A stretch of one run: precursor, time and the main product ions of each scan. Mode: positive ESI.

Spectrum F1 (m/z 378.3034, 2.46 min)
mass, I(rel)
129.1136, 100.0
112.0854, 59.9
246.1705, 24.5
378.3031, 20.7
232.1539, 13.4
84.0509, 10.9
129.0775, 9.7
250.1646, 8.6
130.1166, 6.6
116.0446, 6.1

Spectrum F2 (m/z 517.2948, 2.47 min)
mass, I(rel)
173.1077, 100.0
201.1047, 52.3
204.0794, 32.6
147.0537, 27.5
129.0772, 24.0
187.0515, 21.3
86.0669, 20.5
130.0245, 14.9
169.1132, 13.0
170.0252, 12.7

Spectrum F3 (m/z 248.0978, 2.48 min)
mass, I(rel)
86.0665, 100.0
166.0655, 87.6
144.0577, 58.2
97.9947, 57.0
184.0763, 53.7
109.9972, 53.5
116.0075, 50.9
110.0447, 41.7
165.0983, 37.3
138.0680, 30.9

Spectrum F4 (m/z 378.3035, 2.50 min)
mass, I(rel)
333.2434, 100.0
359.2242, 41.2
334.2466, 27.4
129.1137, 14.4
360.2267, 11.6
112.0854, 9.4
316.1805, 8.5
335.2504, 3.3
84.0511, 3.0
120.0546, 2.8

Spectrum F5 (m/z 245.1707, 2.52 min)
mass, I(rel)
185.0879, 100.0
86.0666, 22.5
144.0578, 14.3
227.1017, 13.9
186.0910, 12.0
91.0255, 5.1
199.1044, 5.0
168.0582, 3.5
84.0505, 3.2
130.0259, 3.2

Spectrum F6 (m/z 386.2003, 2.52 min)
mass, I(rel)
178.0658, 100.0
192.0699, 62.8
121.0025, 45.4
369.2093, 39.4
307.2073, 28.9
252.0943, 25.3
386.1982, 21.7
110.0440, 20.2
218.1732, 18.2
129.0773, 15.4

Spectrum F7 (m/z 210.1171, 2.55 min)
mass, I(rel)
164.0717, 100.0
110.0316, 23.6
137.0582, 18.4
193.1134, 14.5
150.0549, 13.9
84.0509, 12.2
165.0751, 7.6
151.0638, 6.4
178.0877, 6.4
192.1053, 5.1

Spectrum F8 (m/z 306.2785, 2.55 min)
mass, I(rel)
218.1731, 100.0
306.2784, 27.8
219.1761, 12.5
84.0513, 3.4
161.1092, 3.4
110.0439, 3.1
236.1838, 2.7
120.0556, 2.2
145.0781, 2.0
159.0952, 1.9

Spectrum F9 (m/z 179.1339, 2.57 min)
mass, I(rel)
179.1344, 100.0
144.0576, 31.7
177.1250, 31.5
134.0706, 30.8
112.0851, 30.2
166.1135, 28.1
150.1035, 25.1
139.0998, 22.9
136.0782, 22.8
174.1060, 22.5

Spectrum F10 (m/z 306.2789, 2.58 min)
mass, I(rel)
218.1733, 100.0
306.2784, 28.9
219.1766, 14.3
161.1103, 3.7
120.0548, 3.2
110.0435, 2.8
144.0569, 2.4
84.0501, 2.3
288.1491, 2.1
235.2006, 2.0

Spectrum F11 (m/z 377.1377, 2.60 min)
mass, I(rel)
243.0720, 100.0
377.1375, 30.1
172.0659, 19.3
244.0749, 15.3
216.0596, 10.0
129.1142, 6.9
200.0623, 6.7
112.0854, 5.9
198.0475, 5.9
359.1264, 5.1

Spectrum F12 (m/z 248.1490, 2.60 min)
mass, I(rel)
248.1496, 100.0
133.0641, 24.4
132.0558, 9.6
146.0731, 5.4
134.0707, 4.2
230.1388, 2.0
105.0434, 1.8
147.0802, 1.7
218.1736, 1.5
86.0294, 1.4

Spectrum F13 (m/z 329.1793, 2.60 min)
mass, I(rel)
265.1769, 100.0
205.1521, 50.4
247.1653, 34.7
223.1278, 28.5
84.0147, 12.5
266.1793, 12.5
195.0948, 12.4
110.0443, 11.4
129.0779, 8.5
70.0332, 8.3

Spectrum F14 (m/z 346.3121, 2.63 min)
mass, I(rel)
218.1734, 100.0
346.3122, 57.6
219.1767, 15.0
112.0854, 7.8
275.2348, 3.1
161.1108, 2.6
332.1769, 1.9
129.1138, 1.5
84.0510, 1.4
220.1801, 1.4

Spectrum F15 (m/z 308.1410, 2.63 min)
mass, I(rel)
218.1731, 100.0
306.1586, 29.1
306.2786, 21.0
219.1764, 17.8
133.0760, 11.0
151.0886, 6.5
135.0676, 6.1
225.1444, 6.0
207.1319, 5.6
288.1497, 5.4

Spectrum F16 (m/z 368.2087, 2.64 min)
mass, I(rel)
110.0444, 100.0
324.2175, 63.0
156.0546, 52.3
325.2165, 8.0
95.0321, 6.4
112.0603, 5.8
326.2318, 5.6
182.0724, 5.5
136.0621, 5.0
350.1637, 4.7

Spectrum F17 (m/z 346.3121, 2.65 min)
mass, I(rel)
218.1732, 100.0
346.3118, 55.9
219.1765, 13.8
112.0853, 7.1
161.1104, 2.8
275.2343, 2.6
129.1136, 1.6
84.0508, 1.3
220.1798, 1.0

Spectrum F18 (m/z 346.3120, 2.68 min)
mass, I(rel)
218.1733, 100.0
346.3120, 52.3
219.1765, 21.4
344.2873, 14.2
112.0855, 7.0
220.1802, 5.7
343.2846, 5.1
125.0822, 4.5
187.1252, 4.4
126.0851, 3.9

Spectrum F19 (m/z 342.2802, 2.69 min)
mass, I(rel)
342.2805, 100.0
218.1732, 61.3
125.0820, 42.5
219.1763, 8.6
161.1110, 3.2
126.0853, 2.8
159.0951, 1.0
201.1460, 1.0
145.0780, 1.0
175.1277, 0.9

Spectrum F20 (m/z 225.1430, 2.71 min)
mass, I(rel)
165.1173, 100.0
122.0582, 23.4
207.1312, 13.7
166.1207, 7.3
225.1434, 6.4
179.1342, 4.9
109.0487, 4.4
123.0631, 1.9
110.0563, 1.7
208.1359, 1.4

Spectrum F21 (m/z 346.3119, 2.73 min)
mass, I(rel)
218.1732, 100.0
346.3118, 70.1
219.1767, 14.8
112.0855, 11.2
129.1138, 8.1
161.1105, 3.1
275.2348, 2.8
84.0510, 1.8
220.1794, 1.7
344.2890, 1.6

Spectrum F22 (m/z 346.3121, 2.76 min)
mass, I(rel)
218.1732, 100.0
346.3119, 64.6
219.1766, 14.1
112.0856, 10.4
129.1139, 6.3
161.1109, 3.3
275.2352, 2.9
220.1798, 1.7
84.0511, 1.4
344.2914, 1.2

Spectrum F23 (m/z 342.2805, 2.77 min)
mass, I(rel)
218.1731, 100.0
342.2803, 93.6
125.0819, 40.6
219.1765, 8.9
112.0854, 6.0
161.1102, 4.7
129.1136, 3.3
84.0514, 2.9
126.0854, 2.7
229.1381, 2.6

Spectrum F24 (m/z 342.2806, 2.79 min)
mass, I(rel)
218.1733, 100.0
342.2805, 87.7
125.0822, 39.9
219.1763, 8.5
247.2021, 5.9
84.0509, 5.2
112.0852, 4.9
161.1106, 4.5
216.1576, 3.8
126.0851, 3.1

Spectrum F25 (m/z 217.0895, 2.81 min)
mass, I(rel)
155.0478, 100.0
111.0173, 65.8
173.0601, 41.6
83.0191, 34.5
101.0319, 22.2
113.0331, 20.6
127.0505, 20.1
137.0358, 9.7
156.0537, 7.5
145.0772, 7.5

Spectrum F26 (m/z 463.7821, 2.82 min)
mass, I(rel)
462.1704, 100.0
86.0669, 60.3
129.0778, 53.7
334.1759, 36.6
461.2331, 31.7
110.0445, 31.2
342.1206, 28.3
297.1410, 27.0
120.0557, 24.9
84.0511, 24.3

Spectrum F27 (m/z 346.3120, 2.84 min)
mass, I(rel)
346.3119, 100.0
218.1732, 57.9
275.2347, 22.7
219.1766, 8.5
232.1901, 6.5
112.0854, 5.1
276.2379, 4.1
344.2953, 3.4
84.0509, 3.0
277.2494, 2.5

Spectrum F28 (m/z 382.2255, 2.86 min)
mass, I(rel)
182.0724, 100.0
136.0626, 79.6
166.0394, 27.7
133.0768, 11.3
151.0888, 9.6
346.3124, 8.4
218.1734, 7.3
183.0755, 7.2
315.2318, 7.2
350.1979, 7.1

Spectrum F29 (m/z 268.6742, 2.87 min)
mass, I(rel)
218.1730, 100.0
112.0852, 28.6
133.0251, 26.2
219.1765, 16.3
84.0508, 12.7
161.1110, 12.7
187.1264, 10.0
159.0953, 9.0
145.0788, 8.3
206.1722, 7.5

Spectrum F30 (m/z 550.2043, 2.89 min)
mass, I(rel)
282.1022, 100.0
179.0282, 85.7
318.1255, 81.7
225.0955, 78.5
403.1451, 77.9
421.1572, 67.2
229.0727, 61.5
475.1692, 54.2
339.1268, 53.5
300.1145, 50.0

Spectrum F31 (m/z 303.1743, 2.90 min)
mass, I(rel)
218.1725, 100.0
110.0438, 83.7
257.1656, 80.3
239.1541, 72.7
248.1599, 58.4
133.0655, 39.7
301.1807, 30.0
234.1627, 23.1
144.0578, 17.7
136.0392, 16.1

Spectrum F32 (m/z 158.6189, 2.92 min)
mass, I(rel)
145.0775, 100.0
131.0607, 66.9
117.0431, 64.7
129.0453, 59.7
133.0759, 59.3
105.0431, 58.0
91.0255, 46.1
143.0599, 43.9
119.0588, 42.1
147.0920, 39.4

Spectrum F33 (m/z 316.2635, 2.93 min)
mass, I(rel)
316.2638, 100.0
245.1859, 47.0
246.1894, 7.5
159.0687, 2.0
132.0561, 1.8
218.1727, 1.7
263.1135, 1.6
189.1071, 1.2
72.0489, 1.0
171.0954, 1.0

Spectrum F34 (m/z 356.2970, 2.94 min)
mass, I(rel)
356.2971, 100.0
112.0854, 17.1
259.2024, 10.0
84.0509, 2.5
261.2178, 1.7
113.0894, 1.5
260.2053, 1.5
218.1738, 0.6

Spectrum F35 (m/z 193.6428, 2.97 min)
mass, I(rel)
139.0988, 100.0
173.1194, 84.9
159.0950, 54.5
112.0849, 54.1
145.0775, 46.0
84.0507, 29.0
115.0601, 20.6
133.0771, 17.3
162.1067, 15.9
131.0607, 15.3

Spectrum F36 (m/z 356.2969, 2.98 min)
mass, I(rel)
356.2971, 100.0
112.0856, 18.3
259.2026, 10.3
261.2186, 6.6
84.0507, 5.6
218.1740, 1.7
113.0893, 1.6
260.2064, 1.6
216.1574, 1.0
86.0665, 1.0

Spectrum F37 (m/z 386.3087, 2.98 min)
mass, I(rel)
386.3092, 100.0
233.1011, 48.9
356.2976, 46.2
112.0852, 19.9
357.3006, 14.0
215.0896, 13.7
261.0977, 10.3
279.1090, 7.7
234.1062, 6.5
259.2025, 5.8

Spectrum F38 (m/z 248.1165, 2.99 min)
mass, I(rel)
159.0620, 100.0
232.1533, 90.2
109.0743, 20.1
88.9763, 15.7
204.1564, 14.4
107.0582, 11.8
127.0867, 9.4
160.0650, 8.7
105.0418, 8.3
133.0768, 7.9

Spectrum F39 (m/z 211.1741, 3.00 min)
mass, I(rel)
70.0329, 100.0
84.0509, 56.0
112.0846, 44.2
201.1410, 25.7
130.0604, 23.3
161.1108, 19.4
105.0427, 16.4
145.0780, 15.2
159.0969, 15.0
119.0586, 13.8

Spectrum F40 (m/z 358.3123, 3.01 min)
mass, I(rel)
261.2184, 100.0
84.0508, 54.2
358.3121, 49.5
356.2971, 35.0
262.2218, 17.1
218.1732, 16.6
287.2356, 15.1
232.1897, 13.9
112.0856, 12.6
216.1576, 12.5

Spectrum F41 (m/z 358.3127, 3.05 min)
mass, I(rel)
261.2184, 100.0
84.0509, 59.4
358.3122, 48.8
356.2970, 39.7
262.2213, 16.9
218.1733, 16.7
232.1896, 14.9
287.2350, 14.4
112.0853, 13.5
98.0683, 12.3

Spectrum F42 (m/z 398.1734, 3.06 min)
mass, I(rel)
233.1012, 100.0
356.2967, 73.0
215.0889, 33.4
120.0396, 15.6
279.1086, 14.9
234.1052, 13.7
112.0854, 13.5
261.0978, 13.4
357.2993, 11.8
187.0916, 9.5

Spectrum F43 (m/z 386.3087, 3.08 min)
mass, I(rel)
386.3085, 100.0
315.2322, 59.3
316.2351, 13.7
112.0853, 9.7
259.2020, 6.9
287.2003, 6.3
84.0509, 5.1
356.2983, 3.3
218.1734, 2.5
289.2163, 2.1

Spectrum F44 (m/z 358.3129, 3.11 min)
mass, I(rel)
261.2187, 100.0
84.0507, 67.5
356.2971, 59.9
358.3118, 45.1
262.2222, 18.8
112.0858, 18.2
287.2364, 17.2
218.1725, 16.8
232.1898, 15.1
216.1573, 12.9

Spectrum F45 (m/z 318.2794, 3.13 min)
mass, I(rel)
232.1899, 100.0
249.2177, 52.1
318.2798, 20.6
233.1932, 15.5
218.1732, 13.7
316.2277, 8.6
287.2357, 7.3
250.2205, 6.6
247.2016, 6.2
230.1743, 3.9

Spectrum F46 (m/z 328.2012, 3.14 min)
mass, I(rel)
328.2016, 100.0
254.1608, 58.2
255.1643, 7.4
70.0332, 6.1
181.1027, 4.4
156.0796, 4.3
111.0172, 3.7
163.0903, 3.6
310.1899, 2.8
153.1053, 2.7

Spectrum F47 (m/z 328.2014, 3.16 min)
mass, I(rel)
328.2013, 100.0
311.1642, 77.8
254.1608, 72.1
265.1562, 22.7
312.1673, 19.7
255.1638, 9.0
70.0331, 8.9
156.0796, 5.4
181.1035, 5.1
266.1601, 5.0

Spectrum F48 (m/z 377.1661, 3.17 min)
mass, I(rel)
159.0621, 100.0
122.0011, 20.3
127.0868, 16.1
84.0143, 11.1
160.0655, 9.1
142.0095, 7.7
303.2331, 7.6
375.3121, 7.3
188.0181, 6.5
130.0262, 5.8

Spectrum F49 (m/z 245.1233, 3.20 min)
mass, I(rel)
131.0610, 100.0
158.0508, 59.7
143.0620, 55.2
201.1085, 51.1
84.0505, 45.8
145.0772, 44.9
159.0598, 42.9
119.0602, 40.0
159.0940, 38.7
144.0584, 37.4

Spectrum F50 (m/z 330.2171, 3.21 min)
mass, I(rel)
88.0098, 100.0
144.0786, 27.8
251.1968, 19.5
281.2096, 16.7
328.2642, 13.8
284.2104, 13.3
311.2213, 12.9
211.1273, 10.6
262.1658, 9.7
181.1138, 9.5

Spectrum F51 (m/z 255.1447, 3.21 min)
mass, I(rel)
235.1646, 100.0
253.1763, 57.6
133.0770, 38.3
139.0988, 30.1
98.0686, 19.8
95.0319, 19.1
236.1674, 17.7
116.0805, 17.3
207.1678, 14.9
105.0420, 14.7

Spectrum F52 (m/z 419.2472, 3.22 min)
mass, I(rel)
302.1747, 100.0
419.2411, 84.6
160.0550, 74.6
284.1626, 70.8
218.1733, 53.5
177.0828, 51.2
159.0699, 45.6
144.0564, 44.9
417.2327, 35.9
193.1044, 35.2

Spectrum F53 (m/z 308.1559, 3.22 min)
mass, I(rel)
308.1564, 100.0
179.0554, 10.5
178.0484, 6.1
165.0393, 5.6
218.1731, 4.2
192.0659, 2.7
162.0088, 2.2
180.0612, 1.8
306.1990, 1.6
234.1153, 1.6

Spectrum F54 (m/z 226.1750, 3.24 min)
mass, I(rel)
194.1469, 100.0
70.0331, 63.3
226.1753, 46.5
152.1214, 17.5
125.0811, 14.7
195.1498, 6.1
95.0313, 5.1
138.1026, 5.0
110.0436, 4.7
105.0424, 4.7

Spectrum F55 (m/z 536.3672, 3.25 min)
mass, I(rel)
408.2318, 100.0
536.3687, 55.8
386.3096, 35.2
295.1762, 29.8
409.2354, 28.5
276.1830, 28.0
133.0250, 13.5
387.3096, 10.1
267.1067, 9.7
315.2315, 9.3

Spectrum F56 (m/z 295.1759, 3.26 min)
mass, I(rel)
295.1762, 100.0
236.1491, 76.3
262.1660, 69.2
205.1046, 67.9
159.0952, 64.3
218.1373, 56.3
108.0536, 55.3
276.1824, 53.2
187.0917, 35.7
258.1708, 34.2

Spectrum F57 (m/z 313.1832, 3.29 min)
mass, I(rel)
313.1831, 100.0
89.0127, 32.5
165.1178, 12.0
243.1562, 8.8
179.1356, 8.3
225.1435, 8.1
280.1886, 7.7
207.1302, 6.8
144.0570, 6.2
225.0891, 5.0

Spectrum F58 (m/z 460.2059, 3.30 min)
mass, I(rel)
328.1667, 100.0
310.1552, 85.1
233.1009, 55.7
165.0329, 27.2
136.0518, 27.0
329.1689, 23.0
182.0620, 22.4
311.1591, 19.8
84.0507, 16.6
215.0899, 16.0

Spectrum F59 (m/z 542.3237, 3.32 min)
mass, I(rel)
498.3322, 100.0
185.0786, 81.3
499.3365, 34.8
127.0074, 24.4
186.0845, 22.0
421.2466, 10.3
500.3334, 9.3
267.1067, 7.3
279.1105, 7.2
145.0194, 5.8

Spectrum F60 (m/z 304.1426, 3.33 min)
mass, I(rel)
302.1988, 100.0
218.1732, 45.3
156.0585, 28.0
84.9982, 18.5
103.0271, 14.5
120.0546, 13.5
202.1413, 13.0
112.0858, 9.4
144.0582, 8.9
219.1767, 8.3

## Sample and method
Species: Cortinarius albogfragrans
Mass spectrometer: impact HD
Setting: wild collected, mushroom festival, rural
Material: mushroom fruiting body tissue
Extract: methanol
Data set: Mount Pisgah Mushrooms 2019 Samples
Keywords: Mushrooms, Mount Pisgah
